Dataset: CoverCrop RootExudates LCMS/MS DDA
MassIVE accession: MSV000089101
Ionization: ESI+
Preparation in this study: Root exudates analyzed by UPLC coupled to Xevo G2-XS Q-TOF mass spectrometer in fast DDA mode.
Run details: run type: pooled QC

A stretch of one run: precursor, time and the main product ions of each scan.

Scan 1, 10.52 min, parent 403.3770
147.0587 0.37
149.8644 0.24
162.0818 0.25
195.1033 0.17
203.1071 0.11
221.0725 0.11
234.1591 0.15
241.2146 0.12
265.1160 0.15
275.9967 0.12
295.0261 0.17
317.1909 0.39
321.3313 1.00
322.3272 0.23
323.2368 0.14
361.2061 0.16
363.0300 0.19
363.1398 0.14
366.4046 0.22
367.4292 0.15
374.0040 0.14
385.2614 0.13

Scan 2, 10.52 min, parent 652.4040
255.1608 0.07
511.4020 1.00
512.4005 0.29
512.4216 0.17
535.3030 0.05
652.4010 0.08

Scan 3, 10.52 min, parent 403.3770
110.0953 0.13
121.0933 0.12
129.0660 0.11
148.1306 0.28
175.0401 0.25
183.1503 0.10
193.2075 0.31
196.9806 0.10
229.8114 0.14
251.1613 0.20
268.9554 0.10
279.0821 0.10
302.1886 0.10
304.1020 0.10
304.1844 0.10
321.2113 0.10
321.3286 1.00
322.3336 0.44
345.2551 0.13
349.1908 0.12
362.9100 0.11
366.4160 0.26

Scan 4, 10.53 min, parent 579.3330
89.0616 0.40
153.0214 0.48
183.1724 0.38
188.1176 0.52
266.9236 0.36
303.1952 0.54
307.1942 0.50
340.1735 0.36
367.3040 0.54
370.8868 0.44
389.2527 0.48
392.2154 0.70
447.2710 0.48
474.2487 0.40
476.2213 0.38
493.0796 0.36
511.2555 0.48
534.3667 0.38
538.3879 0.42
539.2743 0.44
539.3301 0.54
561.5461 1.00

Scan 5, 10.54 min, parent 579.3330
96.9922 0.09
144.0750 0.10
166.0864 0.06
203.9591 0.14
207.9943 0.09
247.0540 0.07
302.0793 0.06
310.0294 0.09
314.0696 0.11
369.9144 0.14
409.0681 0.06
438.2014 0.12
449.9664 0.06
493.7477 0.07
498.7842 0.10
524.6329 0.11
546.2906 0.08
546.3446 0.12
548.3402 0.10
562.4436 0.07
563.3448 0.18
579.3345 1.00

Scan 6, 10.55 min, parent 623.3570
109.0660 0.90
133.0803 0.46
133.0864 0.52
167.1243 0.70
170.1247 0.52
183.0844 0.85
259.1594 0.50
297.2425 0.68
323.1479 0.77
364.1915 0.50
383.1858 0.90
403.1323 0.52
448.2857 0.90
471.0061 0.60
495.2379 1.00
500.2053 0.50
518.3255 0.60
523.2395 0.58
567.0367 0.70
577.3321 0.63
577.4729 0.90
588.4385 0.55

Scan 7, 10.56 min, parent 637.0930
158.0241 0.76
161.1324 0.49
248.1261 0.34
257.1467 0.34
361.0749 0.38
362.2130 0.35
371.1557 0.39
415.2657 0.31
430.2720 0.25
430.9201 0.25
455.2357 0.44
465.1440 0.63
524.1784 0.28
527.3600 0.25
553.3993 0.28
590.4249 1.00
595.3454 0.44
596.4282 0.25
596.9667 0.35
597.2211 0.25
603.3378 0.39
628.3055 0.52

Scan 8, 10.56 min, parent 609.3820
227.0058 0.45
233.0740 0.52
263.1239 0.70
277.0969 0.48
334.8368 0.45
337.1978 0.48
355.0695 1.00
394.3663 0.43
395.2605 0.43
439.2040 0.55
465.1523 0.55
469.2888 0.41
488.3834 0.64
504.7707 0.52
529.2794 0.45
561.2951 0.41
574.4556 0.66
580.1943 0.41

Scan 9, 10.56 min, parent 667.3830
96.0951 0.24
280.9017 0.23
301.0726 0.25
303.0627 0.25
385.1662 0.25
385.2064 0.25
388.0573 0.23
391.1750 0.23
396.1621 0.29
488.1981 0.48
495.2643 0.31
584.8937 0.44
600.1132 0.25
604.7511 0.33
611.2648 0.39
621.2805 0.25
622.4127 0.30
627.1167 0.30
634.5811 0.25
645.9060 1.00
652.9424 0.52
658.9981 0.56

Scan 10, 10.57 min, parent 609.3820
95.0889 1.00
102.0108 0.20
112.1127 0.29
177.1175 0.20
183.0866 0.22
186.0978 0.33
247.0620 0.21
293.1065 0.34
324.2809 0.43
324.9787 0.22
439.1274 0.25
454.2836 0.22
475.7516 0.26
479.3046 0.25
483.2405 0.23
486.2200 0.25
487.2014 0.23
535.2214 0.24
548.3269 0.24
570.3068 0.21
573.4578 0.36
584.9903 0.25

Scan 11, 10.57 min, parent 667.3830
97.1002 0.42
233.1208 0.47
251.1653 0.42
269.2093 0.44
301.0786 0.44
319.2060 0.70
325.1957 0.47
334.8336 0.42
432.1951 0.42
457.3134 0.42
490.3949 0.51
495.4418 0.56
520.2759 0.72
562.3501 1.00
583.2858 0.63
606.3140 0.49
609.4020 0.47
627.2733 0.47
629.2684 0.54
650.4101 0.54
657.9498 0.44
662.8446 0.60

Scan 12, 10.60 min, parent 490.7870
168.0667 1.00
168.1127 0.31
187.1028 0.42
201.1514 0.34
201.1604 0.34
207.1319 0.44
212.1677 0.38
221.0408 0.45
231.2067 0.47
235.1286 0.42
241.1643 0.33
297.2133 0.36
330.3024 0.39
390.2580 0.75
394.3147 0.47
410.1310 0.34
413.8125 0.34
415.3351 0.33
450.2839 0.56
451.2660 0.77
466.2459 0.33
482.1299 0.33

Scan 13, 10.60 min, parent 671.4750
85.1032 0.49
89.0575 0.59
175.1472 0.61
178.1109 0.47
218.0658 0.49
270.1927 0.41
301.2170 0.59
385.1834 0.88
387.1764 0.43
403.2304 0.65
443.1268 1.00
460.1108 0.45
489.2074 0.53
513.3300 0.55
555.2345 0.49
564.2479 0.41
596.0781 0.49
608.4112 0.57
614.4860 0.45
630.1410 0.71
632.0822 0.78
662.7604 0.47

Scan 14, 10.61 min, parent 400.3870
60.0460 0.14
71.0529 0.07
71.0870 0.11
81.0722 0.05
93.0730 0.16
95.0896 0.17
97.1018 0.09
118.0783 0.05
147.0383 0.12
199.0183 0.05
216.1424 0.05
231.8848 0.05
299.0530 0.08
329.2039 0.07
338.3722 0.12
339.3834 0.06
341.1969 0.06
352.3970 0.37
364.4009 0.40
382.4116 1.00
383.4067 0.29
383.4327 0.07

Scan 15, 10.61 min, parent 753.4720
115.9642 0.37
120.9643 0.35
415.9626 0.49
448.2812 0.32
477.1090 0.88
496.3137 1.00
530.3139 0.35
541.9399 0.32
547.6541 0.35
560.4099 0.35
602.1589 0.35
617.0078 0.51
629.0998 0.58
648.8096 0.32
671.9889 0.33
694.4221 0.33
713.0822 0.33
713.2095 0.39
719.1167 0.53
737.2748 0.35

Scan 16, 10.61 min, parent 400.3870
60.0446 0.06
95.0906 0.05
109.1007 0.09
141.1367 0.17
161.1356 0.11
173.1283 0.07
174.1404 0.07
192.9809 0.06
223.0733 0.08
226.0775 0.06
311.1690 0.09
352.3769 0.07
352.3935 0.52
352.4120 0.12
353.3963 0.06
361.2857 0.07
364.3911 0.37
365.4016 0.07
382.4001 1.00
382.4180 0.37
383.2629 0.06
383.4175 0.09

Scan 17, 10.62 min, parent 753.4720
209.1156 0.58
286.9778 1.00
323.1788 0.63
325.9980 0.38
393.3065 0.37
420.1467 0.35
421.7896 0.38
441.9336 0.60
447.2336 0.46
520.1530 0.46
528.2655 0.35
567.4477 0.54
652.9761 0.38
672.9436 0.40
677.0424 0.37
712.3093 0.38
713.0186 0.35
734.8822 0.37
735.0392 0.35
736.4560 0.35
736.5876 0.52
745.8167 0.38

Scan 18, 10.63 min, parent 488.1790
90.9818 0.18
125.0831 0.18
148.9174 0.21
148.9276 1.00
173.0210 0.16
174.9392 0.14
177.0829 0.14
218.9318 0.27
246.9312 0.30
251.1609 0.14
347.0862 0.14
347.1236 0.16
407.1687 0.25
407.2054 0.19
407.2334 0.31
424.2654 0.68
439.3800 0.18
445.2741 0.23
447.2513 0.28
470.2037 0.29
471.1961 0.14
471.2159 0.15

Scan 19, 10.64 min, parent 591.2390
155.0762 1.00
262.8954 0.45
270.2293 0.62
302.2825 0.64
313.2060 0.43
318.2427 0.48
422.1996 0.62
430.2216 0.48
490.2126 0.48
511.3527 0.57
519.3344 0.45
544.3193 0.64
550.1724 1.00
589.0759 0.43

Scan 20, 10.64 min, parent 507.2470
384.2477 0.07
466.2207 1.00
467.2291 0.26

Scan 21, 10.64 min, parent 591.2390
110.0595 0.51
208.0562 0.47
218.0853 0.60
240.2316 0.87
303.2046 0.44
312.3006 0.76
374.2227 0.58
390.1636 1.00
414.0971 0.53
435.3449 0.44
507.0414 0.51
516.4453 0.53
541.8462 0.87
545.4400 0.47
549.3367 0.58
550.1583 0.84
550.1853 0.69
550.7414 0.53
551.4207 0.49
562.3810 0.56
565.4120 0.56
573.3754 0.89

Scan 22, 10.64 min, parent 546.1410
179.1468 0.26
249.1746 0.21
343.2035 0.16
359.2260 0.16
386.6882 0.16
393.2044 0.18
403.1483 0.25
414.9714 0.19
419.2474 0.20
423.9972 0.21
454.1469 0.17
465.2724 0.14
487.1673 0.39
488.2049 1.00
488.2263 0.52
489.2152 0.56
500.3782 0.23
500.4258 0.15
509.2184 0.15
517.4658 0.14
528.5010 0.42
529.4929 0.16

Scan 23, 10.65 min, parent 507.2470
384.2519 0.05
466.2208 1.00
466.2430 0.14
467.2252 0.29

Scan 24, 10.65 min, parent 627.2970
171.1149 0.28
185.0713 0.26
210.0924 0.35
224.1241 0.29
251.0940 0.33
288.9209 0.31
373.1743 0.46
373.1989 0.58
382.1588 0.42
395.2039 0.50
418.1338 0.46
438.2386 0.28
451.4062 0.28
485.1882 0.28
488.2023 0.60
525.0140 0.49
525.8998 0.29
585.8913 0.61
588.1289 0.53
614.4020 1.00
621.4130 0.29
621.4336 0.32

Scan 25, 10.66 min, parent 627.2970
123.0385 0.26
134.0917 0.22
184.9066 0.25
187.0903 0.56
191.1260 0.44
210.1122 0.38
227.0547 0.26
232.1266 0.27
255.2462 0.72
311.2598 0.26
331.0581 0.30
345.1602 0.23
349.1673 1.00
374.2810 0.37
415.2474 0.23
423.1786 0.26
482.1801 0.25
488.2085 0.42
549.9114 0.33
569.2608 0.30
583.1663 0.25
609.3724 0.30

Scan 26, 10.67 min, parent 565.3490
127.1244 0.26
226.1152 0.40
249.1366 0.27
256.0580 0.29
260.0998 0.31
353.1703 0.22
368.1857 0.28
371.1711 0.27
392.4005 0.40
403.8866 0.22
440.2400 0.22
441.7973 0.43
442.8071 0.60
443.2415 0.22
446.2980 0.43
447.3697 0.35
454.3078 0.22
509.3371 0.64
526.2119 0.28
542.3320 0.31
547.4901 0.26
551.8601 1.00

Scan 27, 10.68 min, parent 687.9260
99.0772 0.16
159.1011 0.15
177.1148 0.15
177.1338 0.15
193.1098 0.14
279.0656 0.14
333.1541 0.18
360.9446 0.21
375.0578 0.21
407.2051 0.30
407.2144 0.17
433.9664 0.14
466.2378 0.22
488.1941 0.15
490.6850 0.17
521.9189 0.15
627.1633 0.15
629.4203 0.19
647.3649 0.17
647.9702 0.19
671.9418 0.18
687.9214 1.00

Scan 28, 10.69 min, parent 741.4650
123.1195 0.36
242.2065 0.33
319.0608 0.36
337.2422 0.60
343.1915 0.33
413.2445 0.42
486.3606 0.38
530.7502 0.44
555.2572 0.38
579.5933 0.33
595.7808 1.00
596.7795 0.35
607.8498 0.38
618.8538 0.33
621.9352 0.36
627.2870 0.33
632.1869 0.35
644.3423 0.33
661.2215 0.42
689.9235 0.36
712.4615 0.33
724.3817 0.35

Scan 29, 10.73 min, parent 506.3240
207.0904 0.27
212.8308 0.29
250.1395 0.55
277.1776 0.27
321.2351 0.42
327.0795 0.27
345.1158 1.00
363.1791 0.42
383.1598 0.39
383.8256 0.42
386.1826 0.39
388.1783 0.29
391.1122 0.50
405.0651 0.30
425.2370 0.53
459.2940 0.36
465.2426 0.45
465.2656 0.41
466.2089 0.65
470.2958 0.36
483.4056 0.74
488.2326 0.30

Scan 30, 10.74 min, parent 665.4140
195.0004 0.43
250.1050 0.43
256.0225 0.48
366.1048 0.50
394.2184 0.62
421.8034 0.43
433.4338 0.50
450.0143 0.50
489.3099 0.43
495.1835 0.60
496.1902 0.81
523.8776 0.74
528.1907 0.52
534.2988 0.43
544.0059 0.48
549.6388 0.43
593.3956 0.50
620.2830 0.45
620.3872 1.00
623.2623 0.62
644.0370 0.62
648.4235 0.79
